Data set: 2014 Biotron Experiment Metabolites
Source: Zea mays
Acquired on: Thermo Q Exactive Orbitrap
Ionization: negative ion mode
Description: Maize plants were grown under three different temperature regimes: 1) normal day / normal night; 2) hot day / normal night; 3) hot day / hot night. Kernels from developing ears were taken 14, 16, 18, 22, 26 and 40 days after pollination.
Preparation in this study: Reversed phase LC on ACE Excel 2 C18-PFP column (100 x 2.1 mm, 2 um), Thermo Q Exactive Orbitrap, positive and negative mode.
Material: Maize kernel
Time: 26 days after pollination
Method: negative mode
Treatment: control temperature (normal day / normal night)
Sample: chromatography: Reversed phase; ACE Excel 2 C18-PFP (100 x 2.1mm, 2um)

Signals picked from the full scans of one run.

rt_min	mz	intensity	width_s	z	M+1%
14.74	448.255	4.8e4	20	-	-
14.76	140.986	1.8e5	6	-	-
14.76	964.629	5.7e4	46	-	-
14.77	112.954	4.5e4	5	-	-
14.80	113.017	4.9e4	5	-	-
14.80	511.304	3.9e4	7	-	-
14.81	87.008	1.4e5	2	-	-
14.81	833.608	8.4e4	50	1	40
14.81	900.593	3.3e4	95	-	-
14.81	351.221	1.8e5	5	1	21
14.81	308.223	4.6e4	6	1	25
14.82	140.986	1.9e5	6	-	-
14.82	142.982	1.5e5	53	-	-
14.83	963.626	9.2e4	78	-	-
14.84	336.255	4.2e4	5	1	26
14.85	112.955	4.1e4	6	-	-
14.86	861.548	2.2e5	109	-	-
14.86	746.505	3.5e4	92	-	-
14.86	100.961	1.0e5	26	-	-
14.88	87.008	1.4e5	4	-	-
14.88	363.214	7.0e4	6	1	25
14.88	814.603	6.3e4	40	-	-
14.88	824.545	5.7e4	90	-	-
14.88	113.017	4.5e4	11	-	-
14.88	442.297	4.4e4	4	1	48
14.88	863.555	3.6e4	85	-	-
14.91	929.538	3.5e4	95	-	-
14.91	333.219	7.5e4	13	1	23
14.91	805.486	3.3e4	24	-	-
14.92	269.212	2.1e5	6	1	16
14.92	644.960	8.0e4	21	-	-
14.92	337.199	3.4e4	5	-	-
14.94	142.982	1.5e5	8	-	-
14.94	140.986	1.9e5	4	-	-
14.94	395.246	8.7e4	5	1	23
14.94	345.186	4.4e4	5	-	-
14.95	479.081	1.2e5	5	1	28
14.96	239.060	1.1e5	6	-	-
14.96	815.607	3.5e4	40	-	-
14.97	165.040	3.9e4	16	-	-
14.97	836.532	3.6e4	72	1	30
14.98	901.505	8.1e4	67	-	-
14.98	321.210	3.4e5	6	1	20
15.00	902.511	5.2e4	61	-	-
15.00	91.013	4.2e4	9	-	-
15.01	439.273	4.3e4	6	1	25
15.04	142.982	1.5e5	6	-	-
15.06	834.522	4.0e5	67	1	30
15.06	140.986	1.9e5	6	-	-
15.06	918.472	8.0e4	56	-	-
15.07	249.149	2.3e5	5	1	16
15.07	862.553	1.2e5	98	-	-
15.09	350.269	1.2e5	5	-	-
15.10	636.349	3.4e4	9	1	37
15.10	112.955	4.0e4	11	-	-
15.11	568.361	1.9e5	10	1	37
15.11	772.466	4.5e4	47	-	-
15.12	850.484	2.3e5	57	-	-
15.12	140.986	1.7e5	1	-	-
15.14	851.485	1.1e5	55	-	-
15.16	101.024	7.4e4	17	-	-
15.16	172.958	3.6e4	92	-	-
15.17	769.501	3.3e4	71	-	-
15.19	311.223	7.0e4	6	1	22
15.19	808.512	3.8e4	43	-	-
15.19	112.972	5.4e4	8	-	-
15.20	142.982	1.7e5	18	-	-
15.20	784.502	9.9e4	52	-	-
15.20	271.227	3.0e5	5	1	17
15.20	140.986	2.0e5	2	-	-
15.21	717.516	1.1e5	53	-	-
15.21	339.215	5.2e4	5	1	18
15.21	919.475	4.0e4	48	-	-
15.22	106.041	6.5e4	5	-	-
15.23	140.986	1.8e5	2	-	-
15.24	783.498	3.4e5	57	-	-
15.25	269.212	3.6e5	5	1	19
15.25	89.024	2.2e5	152	1	5
15.26	740.524	2.4e5	54	-	-
15.26	140.986	1.8e5	3	-	-
15.26	363.215	7.5e4	6	-	-
15.26	337.199	6.5e4	5	1	19
15.26	389.247	2.3e5	5	1	20
15.26	126.905	6.8e4	120	-	-
15.27	399.275	3.0e5	5	1	23
15.27	833.609	8.4e4	3	-	-
15.28	100.961	1.3e5	17	-	-
15.28	98.955	1.2e5	95	-	-
15.29	741.528	1.2e5	52	1	33
15.30	326.189	5.7e4	6	-	-
15.30	989.642	4.1e4	31	1	44
15.31	113.018	4.7e4	16	-	-
15.32	140.986	1.8e5	2	-	-
15.33	144.977	8.1e4	67	-	-
15.33	859.626	4.0e4	78	-	-
15.35	140.986	1.9e5	5	-	-
15.38	113.017	3.5e4	2	-	-
15.39	499.211	5.1e4	32	-	-
15.40	100.961	1.2e5	8	-	-
15.41	961.610	2.7e5	25	1	59
